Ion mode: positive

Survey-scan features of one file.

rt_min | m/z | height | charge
16.35 | 140.993 | 2.2e1 | -
16.35 | 927.248 | 1.8e1 | -
16.35 | 504.443 | 1.5e1 | -
16.35 | 228.193 | 9.1e0 | -
16.35 | 652.671 | 4.9e1 | -
16.35 | 630.599 | 4.9e1 | -
16.35 | 567.566 | 4.5e1 | -
16.35 | 141.987 | 2.2e1 | -
16.35 | 186.979 | 1.3e1 | -
16.36 | 656.618 | 3.1e1 | -
16.36 | 692.710 | 2.9e1 | -
16.37 | 554.568 | 5.4e1 | -
16.37 | 574.531 | 4.8e1 | -
16.37 | 642.602 | 3.7e1 | -
16.37 | 508.488 | 3.6e1 | -
16.37 | 563.528 | 3.6e1 | -
16.37 | 385.298 | 3.6e1 | -
16.37 | 661.638 | 3.0e1 | -
16.37 | 657.612 | 1.8e1 | -
16.38 | 648.649 | 5.3e1 | -
16.38 | 610.628 | 4.2e1 | -
16.38 | 672.654 | 3.8e1 | -
16.38 | 401.290 | 3.3e1 | -
16.38 | 612.635 | 2.5e1 | -
16.38 | 489.349 | 1.9e1 | -
16.38 | 530.475 | 1.7e1 | -
16.38 | 149.026 | 1.4e1 | -
16.39 | 618.590 | 5.6e1 | -
16.39 | 524.510 | 4.9e1 | -
16.39 | 581.575 | 4.6e1 | -
16.39 | 357.264 | 3.2e1 | -
16.39 | 551.534 | 3.2e1 | -
16.39 | 217.105 | 2.6e1 | -
16.39 | 102.128 | 2.4e1 | -
16.40 | 512.526 | 3.7e1 | -
16.40 | 628.576 | 3.5e1 | -
16.40 | 677.683 | 2.3e1 | -
16.40 | 763.528 | 1.6e1 | -
16.40 | 170.100 | 1.4e1 | -
16.40 | 688.671 | 3.5e1 | -
16.40 | 684.645 | 2.8e1 | -
16.40 | 528.413 | 1.6e1 | -
16.40 | 112.518 | 1.3e1 | -
16.41 | 182.192 | 4.1e1 | -
16.41 | 510.506 | 3.6e1 | -
16.41 | 520.482 | 3.4e1 | -
16.41 | 537.512 | 3.2e1 | -
16.41 | 523.498 | 3.0e1 | -
16.41 | 625.652 | 3.0e1 | -
16.41 | 689.690 | 1.9e1 | -
16.42 | 638.648 | 4.8e1 | -
16.42 | 607.601 | 3.9e1 | -
16.42 | 182.189 | 3.9e1 | -
16.42 | 520.495 | 3.1e1 | -
16.42 | 599.519 | 2.4e1 | -
16.42 | 732.747 | 1.8e1 | -
16.42 | 746.742 | 1.3e1 | -
16.43 | 648.645 | 5.3e1 | -
16.43 | 676.661 | 4.5e1 | -
16.43 | 581.588 | 3.9e1 | -
16.43 | 561.514 | 3.1e1 | -
16.43 | 642.595 | 2.8e1 | -
16.43 | 494.467 | 2.2e1 | -
16.43 | 100.015 | 1.8e1 | -
16.43 | 170.093 | 1.3e1 | -
16.43 | 839.565 | 9.1e0 | -
16.44 | 678.683 | 4.2e1 | -
16.44 | 609.615 | 3.9e1 | -
16.44 | 424.370 | 2.3e1 | -
16.44 | 518.484 | 1.8e1 | -
16.44 | 105.958 | 1.6e1 | -
16.45 | 632.605 | 5.3e1 | -
16.45 | 313.237 | 3.2e1 | -
16.45 | 525.524 | 2.9e1 | -
16.45 | 627.564 | 2.3e1 | -
16.45 | 491.422 | 1.3e1 | -
16.46 | 562.525 | 5.5e1 | -
16.46 | 591.566 | 5.3e1 | -
16.46 | 660.638 | 4.9e1 | -
16.46 | 628.569 | 4.2e1 | -
16.46 | 577.542 | 3.9e1 | -
16.46 | 522.498 | 3.7e1 | -
16.46 | 621.606 | 3.7e1 | -
16.46 | 140.996 | 3.0e1 | -
16.46 | 385.307 | 2.6e1 | -
16.46 | 506.472 | 2.5e1 | -
16.46 | 598.515 | 2.3e1 | -
16.46 | 124.090 | 1.5e1 | -
16.46 | 145.952 | 1.2e1 | -
16.46 | 756.698 | 1.1e1 | -
16.46 | 602.572 | 5.2e1 | -
16.46 | 630.599 | 4.6e1 | -
16.46 | 589.541 | 3.3e1 | -
16.46 | 547.497 | 2.8e1 | -
16.46 | 489.344 | 1.8e1 | -
16.46 | 528.421 | 1.7e1 | -
16.46 | 250.177 | 1.6e1 | -
16.46 | 102.096 | 1.5e1 | -
16.46 | 530.479 | 1.4e1 | -
16.47 | 596.614 | 5.7e1 | -
16.47 | 595.600 | 4.2e1 | -
16.47 | 581.574 | 3.9e1 | -
16.47 | 647.637 | 3.0e1 | -
16.47 | 677.672 | 2.5e1 | -
16.47 | 629.584 | 2.5e1 | -
16.47 | 585.513 | 2.5e1 | -
16.47 | 498.506 | 2.3e1 | -
16.47 | 712.666 | 1.7e1 | -
16.47 | 102.127 | 1.7e1 | -
16.48 | 646.624 | 5.1e1 | -
16.48 | 565.548 | 4.5e1 | -
16.48 | 674.649 | 4.3e1 | -
16.48 | 445.316 | 2.6e1 | -
16.48 | 704.714 | 2.4e1 | -
16.48 | 523.375 | 1.3e1 | -
16.49 | 575.530 | 3.9e1 | -
16.49 | 637.641 | 3.6e1 | -
16.49 | 522.505 | 3.5e1 | -
16.49 | 401.287 | 3.3e1 | -
16.49 | 551.538 | 3.2e1 | -
16.49 | 429.315 | 3.0e1 | -
16.49 | 103.957 | 2.6e1 | -
16.49 | 612.625 | 2.2e1 | -
16.49 | 673.649 | 2.1e1 | -
16.50 | 624.647 | 3.7e1 | -
16.50 | 702.683 | 3.6e1 | -
16.50 | 549.518 | 3.1e1 | -
16.50 | 559.493 | 2.7e1 | -
16.50 | 689.671 | 1.9e1 | -
16.50 | 720.713 | 1.6e1 | -
16.51 | 619.598 | 3.9e1 | -
16.51 | 406.337 | 3.8e1 | -
16.51 | 623.624 | 3.5e1 | -
16.51 | 508.477 | 3.1e1 | -
16.51 | 661.649 | 2.5e1 | -
16.51 | 571.486 | 2.4e1 | -
16.51 | 732.732 | 1.4e1 | -
16.51 | 588.552 | 4.8e1 | -
16.51 | 664.653 | 4.2e1 | -
16.51 | 560.524 | 4.1e1 | -
16.51 | 553.547 | 3.5e1 | -
16.51 | 512.511 | 2.9e1 | -
16.51 | 573.493 | 2.7e1 | -
16.52 | 574.537 | 4.5e1 | -
16.52 | 694.694 | 3.2e1 | -
16.52 | 680.691 | 2.6e1 | -
16.52 | 537.521 | 2.6e1 | -
16.52 | 243.886 | 1.9e1 | -
16.52 | 627.198 | 1.0e1 | -
16.53 | 607.586 | 4.8e1 | -
16.53 | 644.619 | 4.5e1 | -
16.53 | 621.617 | 3.4e1 | -
16.53 | 445.310 | 3.0e1 | -
16.53 | 693.473 | 2.6e1 | -
16.53 | 140.999 | 1.8e1 | -
16.53 | 724.702 | 1.7e1 | -
16.53 | 470.467 | 1.4e1 | -
16.54 | 554.567 | 5.2e1 | -
16.54 | 646.633 | 5.2e1 | -
16.54 | 674.661 | 4.2e1 | 1
16.54 | 563.523 | 4.1e1 | -
16.54 | 324.328 | 2.2e1 | -
16.54 | 484.485 | 1.8e1 | -
16.54 | 764.522 | 1.3e1 | -
16.55 | 618.585 | 5.3e1 | -
16.55 | 660.646 | 4.7e1 | -
16.55 | 548.522 | 4.5e1 | -
16.55 | 184.986 | 3.0e1 | -
16.56 | 614.181 | 2.6e1 | -
16.56 | 730.707 | 1.5e1 | -
16.56 | 486.500 | 1.2e1 | -
16.56 | 250.172 | 1.2e1 | -
16.57 | 591.557 | 5.0e1 | -
16.57 | 536.521 | 4.9e1 | -
16.57 | 616.573 | 4.9e1 | -
16.57 | 650.648 | 4.8e1 | -
16.57 | 678.675 | 4.7e1 | -
16.57 | 638.225 | 4.6e1 | -
16.57 | 217.108 | 3.0e1 | -
16.57 | 716.692 | 2.3e1 | -
16.57 | 521.487 | 2.3e1 | -
16.57 | 519.464 | 2.0e1 | -
16.57 | 694.450 | 1.0e1 | -
16.57 | 676.660 | 5.3e1 | -
16.57 | 613.188 | 3.6e1 | -
16.57 | 692.691 | 3.2e1 | -
16.57 | 556.578 | 2.2e1 | -
16.57 | 640.231 | 2.1e1 | -
16.57 | 696.664 | 2.0e1 | -
16.57 | 714.708 | 1.8e1 | -
16.57 | 751.527 | 1.5e1 | -
16.57 | 731.600 | 1.5e1 | -
16.57 | 171.147 | 1.3e1 | -
16.57 | 105.951 | 1.0e1 | -
16.58 | 612.528 | 3.1e1 | -
16.58 | 523.495 | 3.1e1 | -
16.58 | 649.645 | 2.9e1 | -
16.58 | 575.545 | 2.5e1 | -
16.58 | 545.480 | 2.0e1 | -
16.58 | 143.958 | 2.0e1 | -
